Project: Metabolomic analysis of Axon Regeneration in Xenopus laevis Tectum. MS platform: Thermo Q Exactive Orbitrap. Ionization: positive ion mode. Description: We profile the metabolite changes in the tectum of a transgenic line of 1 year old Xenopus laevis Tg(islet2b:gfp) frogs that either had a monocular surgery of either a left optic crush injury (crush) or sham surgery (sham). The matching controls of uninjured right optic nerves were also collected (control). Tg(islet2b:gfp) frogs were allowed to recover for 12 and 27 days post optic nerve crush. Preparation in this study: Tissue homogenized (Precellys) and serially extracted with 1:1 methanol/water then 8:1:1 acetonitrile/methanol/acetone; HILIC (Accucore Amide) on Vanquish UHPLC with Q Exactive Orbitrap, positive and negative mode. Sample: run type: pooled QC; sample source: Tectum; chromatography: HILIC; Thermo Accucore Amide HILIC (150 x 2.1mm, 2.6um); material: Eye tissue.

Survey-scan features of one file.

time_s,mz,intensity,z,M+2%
60,466.4084,1.6e5,-,-
60,120.0807,1.5e5,-,-
60,501.3743,1.5e5,-,-
60,526.3567,1.5e5,-,-
60,355.2804,1.5e5,-,-
60,507.3273,1.5e5,-,-
60,457.3483,1.5e5,-,-
60,435.3144,1.4e5,-,-
60,395.3545,1.4e5,-,-
60,484.2499,1.4e5,-,-
60,809.4808,1.4e5,-,-
60,172.0785,1.4e5,-,-
60,206.1017,1.3e5,-,-
60,454.2112,1.3e5,-,-
60,722.5041,1.3e5,-,-
60,631.4798,1.3e5,-,-
60,420.3301,1.3e5,-,-
60,548.2817,1.2e5,-,-
60,500.2987,1.2e5,-,-
62,401.2650,1.6e5,-,-
64,557.4432,1.7e5,-,-
65,485.2437,1.5e5,-,-
65,679.4004,1.4e5,-,-
65,338.1484,1.3e5,-,-
65,678.4760,1.3e5,-,-
68,296.2937,1.7e6,-,-
68,432.2790,1.7e6,1,-
68,482.4034,1.7e6,1,-
68,321.1298,1.6e6,-,-
68,438.3774,1.6e6,1,-
68,81.0451,1.6e6,-,-
68,314.3041,1.6e6,1,-
68,144.9817,1.6e6,-,-
68,299.1202,1.6e6,-,-
68,526.4295,1.5e6,1,-
68,570.4556,1.5e6,1,-
68,459.3275,1.5e6,1,-
68,566.3435,1.5e6,1,34
68,312.2886,1.5e6,-,-
68,527.2729,1.4e6,1,35
68,654.3957,1.4e6,1,18
68,473.3432,1.4e6,1,-
68,543.2468,1.4e6,1,-
68,141.1382,1.4e6,-,-
68,415.3015,1.4e6,-,-
68,664.4607,1.4e6,1,-
68,277.1039,1.3e6,-,-
68,454.3722,1.3e6,1,-
68,522.3176,1.3e6,1,34
68,118.0862,1.3e6,-,-
68,429.3172,1.3e6,-,-
68,571.2989,1.3e6,1,-
68,81.9882,1.3e6,-,-
68,509.2858,1.3e6,1,-
68,498.3982,1.3e6,1,-
68,173.1068,1.3e6,-,-
68,512.4140,1.3e6,1,-
68,685.3900,1.3e6,1,-
68,468.3880,1.3e6,1,-
68,125.1071,1.3e6,-,-
68,414.2138,1.3e6,-,-
68,437.2342,1.3e6,-,-
68,719.3510,1.3e6,1,-
68,476.3049,1.3e6,-,-
68,483.1638,1.2e6,1,-
68,581.3639,1.2e6,1,-
68,625.3900,1.2e6,-,-
68,453.2079,1.2e6,-,-
68,153.1382,1.2e6,-,-
68,449.2856,1.2e6,1,-
68,118.1226,1.2e6,-,-
68,399.3067,1.1e6,-,-
68,220.0896,1.1e6,-,-
68,123.0789,1.1e6,-,-
68,273.1662,1.1e6,-,-
68,394.3515,1.1e6,-,-
68,139.1226,1.1e6,-,-
68,503.3327,1.1e6,1,-
68,348.3248,1.1e6,1,-
68,519.3275,1.1e6,-,-
68,547.3588,1.1e6,1,-
68,542.4244,1.1e6,1,-
68,483.2467,1.0e6,-,-
68,337.1451,1.0e6,-,-
68,591.3847,1.0e6,1,-
68,100.1122,1.0e6,-,-
68,520.3309,1.0e6,-,-
68,615.3250,1.0e6,-,-
68,531.3850,1.0e6,-,-
68,445.3119,9.9e5,-,-
68,242.2834,9.8e5,-,-
68,497.2339,9.6e5,-,-
68,575.4108,9.4e5,-,-
68,434.3111,9.4e5,-,-
68,556.4399,9.2e5,-,-
68,270.2783,9.2e5,-,-
68,380.3356,9.2e5,-,-
68,708.4867,9.2e5,1,-
68,698.4215,9.1e5,1,35
68,324.1500,9.1e5,-,-
